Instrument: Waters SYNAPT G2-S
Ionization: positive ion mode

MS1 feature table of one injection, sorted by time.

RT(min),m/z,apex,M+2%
3.62,174.145,1.9e2,-
3.62,268.910,1.4e2,-
3.62,180.946,9.3e1,-
3.62,241.885,7.0e1,-
3.63,194.115,4.0e2,-
3.63,200.142,3.4e2,-
3.63,120.005,2.1e2,-
3.63,174.120,8.9e1,-
3.63,311.204,7.0e1,-
3.64,100.926,2.6e2,-
3.64,284.295,1.8e2,-
3.64,368.278,1.4e2,-
3.64,296.906,8.8e1,-
3.64,166.991,8.7e1,-
3.65,116.969,3.2e2,-
3.65,95.967,2.0e2,-
3.65,154.980,1.1e2,-
3.65,141.931,6.8e1,-
3.66,100.951,2.7e2,-
3.66,105.027,1.8e2,-
3.66,143.954,1.4e2,-
3.66,131.077,1.2e2,-
3.66,218.925,1.0e2,-
3.66,92.994,9.9e1,-
3.66,190.929,8.5e1,-
3.67,137.959,3.6e2,-
3.67,192.153,2.0e2,-
3.67,140.063,1.7e2,-
3.67,293.109,1.4e2,-
3.67,158.969,1.4e2,-
3.67,384.271,1.1e2,-
3.67,181.117,8.5e1,-
3.67,131.997,5.3e1,-
3.68,114.963,2.8e2,-
3.68,173.074,2.6e2,-
3.68,127.973,2.6e2,-
3.68,160.959,1.1e2,-
3.69,140.997,1.9e2,-
3.69,220.108,1.1e2,-
3.70,230.888,3.2e2,-
3.70,142.957,2.6e2,-
3.70,161.091,1.7e2,-
3.70,189.940,1.2e2,-
3.71,182.958,2.8e2,-
3.71,187.122,1.4e2,-
3.71,413.277,1.0e2,-
3.72,170.975,3.6e2,-
3.72,176.980,2.0e2,-
3.72,181.105,1.6e2,-
3.72,181.930,1.4e2,-
3.72,192.945,1.3e2,-
3.72,90.971,6.7e1,-
3.72,137.983,4.2e2,-
3.72,195.908,3.0e2,-
3.73,184.990,3.3e2,-
3.73,413.275,2.4e2,-
3.73,99.962,1.7e2,-
3.73,94.959,1.4e2,-
3.73,204.114,1.2e2,-
3.74,193.927,2.0e2,-
3.74,209.978,1.6e2,-
3.74,241.884,1.4e2,-
3.74,367.266,8.5e1,-
3.74,142.958,2.5e2,-
3.74,95.967,2.2e2,-
3.74,184.883,1.5e2,-
3.74,114.958,1.4e2,-
3.75,166.954,2.8e2,-
3.75,230.883,1.8e2,-
3.76,171.145,2.6e2,-
3.76,284.294,1.5e2,-
3.76,133.920,8.7e1,-
3.80,139.957,2.1e2,-
3.80,135.075,2.1e2,-
3.80,174.147,1.8e2,-
3.80,172.130,1.6e2,-
3.80,89.064,1.1e2,-
3.80,152.974,7.1e1,-
3.82,209.924,2.7e2,-
3.82,100.925,2.4e2,-
3.82,86.011,1.8e2,-
3.82,168.950,1.2e2,-
3.82,124.949,7.7e1,-
3.82,156.037,4.3e2,-
3.82,174.144,1.7e2,-
3.83,301.074,2.3e2,-
3.83,70.935,1.6e2,-
3.83,114.978,1.2e2,-
3.83,250.955,7.6e1,-
3.84,161.089,1.8e2,-
3.84,191.913,1.7e2,-
3.84,115.000,1.3e2,-
3.84,279.866,1.0e2,-
3.84,131.075,1.6e2,-
3.84,172.972,1.4e2,-
3.84,170.112,9.7e1,-
3.85,429.254,1.8e2,-
3.85,293.108,1.3e2,-
3.85,135.038,5.6e1,-
3.86,183.112,2.3e2,-
